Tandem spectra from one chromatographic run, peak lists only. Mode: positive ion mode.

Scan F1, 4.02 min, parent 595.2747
554.249 1000;
572.255 348;
555.248 330;
536.234 313;
537.243 128;
462.267 106;
480.283 92;
518.223 87;
573.256 77;
519.228 69;
120.082 49;
319.246 45;
556.237 45;
500.216 41

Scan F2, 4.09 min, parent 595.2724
554.246 1000;
572.257 374;
555.252 259;
536.236 229;
462.269 119;
556.245 79;
518.226 68;
573.247 59;
574.267 58;
537.240 57;
480.283 48;
463.261 45;
227.179 37;
499.289 29

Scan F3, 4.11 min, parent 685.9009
360.195 1000;
480.273 866;
263.139 823;
298.175 774;
199.106 555;
171.113 451;
244.133 439;
361.188 427;
514.294 421;
496.319 415;
498.268 408;
397.244 402;
208.062 390;
336.241 378

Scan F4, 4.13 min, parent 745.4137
745.409 1000;
166.083 446;
639.335 409;
185.166 348;
227.102 298;
496.270 240;
237.124 209;
86.099 195;
199.107 178;
283.148 170;
478.260 162;
486.776 156;
483.275 153;
543.302 150

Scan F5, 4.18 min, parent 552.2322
552.231 1000;
534.219 253;
536.231 77;
516.215 62;
535.223 49;
517.210 25;
340.091 22;
282.033 20;
358.103 17;
518.224 17;
136.077 16;
86.099 16;
129.104 16;
480.189 15

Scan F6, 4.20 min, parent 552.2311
552.231 1000;
534.222 169;
535.223 72;
536.225 46;
516.203 36;
518.227 33;
310.191 18;
517.213 18;
537.235 15;
205.977 14;
544.236 13;
538.241 13;
213.122 12;
415.213 12

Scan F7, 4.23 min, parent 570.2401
552.231 1000;
570.244 499;
553.226 306;
552.736 141;
534.204 120;
550.192 115;
129.104 99;
227.141 93;
335.235 93;
120.082 90;
561.727 86;
291.213 85;
136.079 80;
317.213 79

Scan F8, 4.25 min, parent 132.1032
132.102 1000;
86.099 991;
113.967 87;
121.972 56;
88.017 54;
87.095 49;
90.059 49

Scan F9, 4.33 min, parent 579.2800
556.260 1000;
538.250 752;
557.267 271;
520.243 264;
539.252 202;
558.264 108;
521.246 102;
502.228 82;
464.285 73;
574.269 63;
120.081 53;
86.097 48;
540.261 44;
84.082 40

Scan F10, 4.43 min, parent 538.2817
538.279 1000;
536.263 834;
148.005 563;
411.248 333;
520.256 219;
518.257 173;
86.099 149;
502.258 138;
413.266 130;
484.245 111;
464.289 108;
535.323 103;
500.221 99;
507.497 88

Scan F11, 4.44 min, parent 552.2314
552.229 1000;
147.075 311;
534.219 243;
516.209 134;
496.318 133;
500.207 131;
536.234 130;
518.216 123;
130.051 116;
86.098 110;
166.056 89;
298.174 87;
296.195 78;
260.162 78

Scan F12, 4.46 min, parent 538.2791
538.278 1000;
148.005 553;
484.251 351;
520.269 262;
502.263 235;
536.264 223;
413.267 219;
395.256 197;
536.239 140;
411.254 122;
462.267 121;
337.252 118;
503.263 100;
518.225 84

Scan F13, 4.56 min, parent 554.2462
554.245 1000;
536.238 142;
500.213 105;
518.224 90;
537.239 38;
519.229 25;
501.224 14;
538.238 9;
552.232 8;
498.204 7;
229.166 7;
462.268 7;
503.209 7;
446.173 6

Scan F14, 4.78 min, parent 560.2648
560.263 1000;
557.251 267;
558.241 225;
524.239 217;
554.256 79;
84.084 76;
257.140 59;
175.108 58;
120.081 55;
558.332 55;
550.813 52;
84.047 49;
538.751 47;
541.283 45

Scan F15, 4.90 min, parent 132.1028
86.099 1000;
132.102 711;
113.963 129;
87.102 105;
88.017 39;
80.975 36;
88.042 26;
104.009 16

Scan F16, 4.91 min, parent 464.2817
464.281 1000;
126.022 439;
149.129 279;
145.105 225;
201.168 218;
147.119 179;
461.281 172;
321.226 164;
430.301 164;
143.103 153;
95.088 149;
314.139 149;
337.248 149;
159.115 145

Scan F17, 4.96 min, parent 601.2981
601.299 1000;
583.291 718;
299.141 539;
86.098 279;
598.719 276;
129.102 256;
476.279 221;
430.276 205;
458.270 205;
355.263 202;
599.035 202;
303.132 196;
372.281 147;
582.825 144

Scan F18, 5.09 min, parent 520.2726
148.004 1000;
502.259 420;
129.102 404;
518.255 396;
482.281 306;
338.254 263;
171.109 247;
86.098 239;
382.864 231;
84.082 227;
412.858 208;
490.192 204;
393.232 192;
104.057 184

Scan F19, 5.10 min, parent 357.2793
357.282 1000;
195.145 195;
355.271 152;
189.123 147;
338.206 135;
181.121 126;
140.145 112;
349.180 103;
99.959 101;
317.061 98;
221.153 95;
292.236 95;
261.200 92;
159.030 89

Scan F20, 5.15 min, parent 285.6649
260.146 1000;
224.125 863;
215.122 710;
242.138 682;
233.131 568;
272.157 524;
161.134 223;
251.141 186;
191.107 151;
119.086 137;
225.132 135;
107.088 128;
175.089 123;
263.147 116

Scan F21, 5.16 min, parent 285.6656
260.148 1000;
251.142 896;
224.128 794;
233.131 794;
215.122 697;
242.137 633;
263.152 424;
269.104 360;
234.137 236;
236.142 229;
251.092 226;
183.085 199;
211.116 195;
255.091 175

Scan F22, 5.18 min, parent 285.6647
260.147 1000;
251.137 964;
224.128 888;
215.122 789;
233.131 731;
272.154 628;
242.144 408;
225.123 282;
236.136 278;
187.103 242;
188.103 238;
191.102 215;
105.072 193;
144.059 179

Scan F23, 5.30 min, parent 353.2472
353.247 1000;
245.154 344;
335.238 315;
271.169 307;
235.150 140;
145.102 130;
253.158 117;
143.086 116;
183.118 113;
317.227 104;
297.184 103;
225.164 97;
209.133 93;
199.149 86

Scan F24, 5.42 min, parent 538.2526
538.251 1000;
520.241 256;
502.229 167;
521.251 84;
522.326 65;
503.230 54;
150.061 53;
132.101 47;
504.316 45;
337.258 25;
205.983 24;
264.025 21;
536.234 19;
531.082 19

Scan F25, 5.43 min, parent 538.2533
538.251 1000;
502.230 266;
520.239 233;
521.242 131;
503.232 69;
150.058 38;
132.073 33;
504.234 32;
520.309 32;
171.116 29;
522.243 27;
266.015 25;
448.191 23;
466.241 22

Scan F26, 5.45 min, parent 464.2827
464.281 1000;
208.067 71;
187.151 61;
126.023 60;
161.133 55;
428.313 53;
133.099 50;
382.210 45;
457.852 45;
201.166 40;
135.121 40;
163.153 40;
157.099 38;
321.265 38

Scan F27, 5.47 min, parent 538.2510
538.251 1000;
520.241 162;
502.233 150;
503.230 59;
521.246 41;
132.104 37;
522.236 27;
504.307 25;
510.496 21;
199.149 20;
536.239 19;
507.491 17;
483.269 17;
150.059 16

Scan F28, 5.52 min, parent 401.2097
308.169 1000;
401.212 987;
383.200 604;
222.188 457;
280.172 317;
384.197 208;
309.169 178;
399.312 147;
240.201 141;
399.192 141;
262.176 134;
223.167 126;
281.177 109;
316.171 101

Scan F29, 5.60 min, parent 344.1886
239.147 1000;
344.193 997;
223.168 361;
222.184 331;
280.171 184;
155.144 171;
240.200 157;
254.159 144;
257.145 128;
240.145 121;
292.196 121;
139.057 118;
306.154 118;
135.115 108

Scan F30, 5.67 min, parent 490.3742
490.374 1000;
85.030 137;
487.303 50;
339.258 46;
463.226 39;
485.140 38;
317.216 38;
237.222 36;
445.223 35;
285.067 26;
160.078 26;
88.045 23;
488.224 22;
394.780 22

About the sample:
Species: Mus musculus
Acquired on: maXis
Preparation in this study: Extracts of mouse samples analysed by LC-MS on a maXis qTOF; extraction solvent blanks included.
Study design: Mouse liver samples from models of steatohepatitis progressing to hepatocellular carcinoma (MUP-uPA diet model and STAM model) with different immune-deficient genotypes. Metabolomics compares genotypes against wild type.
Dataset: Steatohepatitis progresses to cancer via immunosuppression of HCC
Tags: HCC, NAFLD, NASH
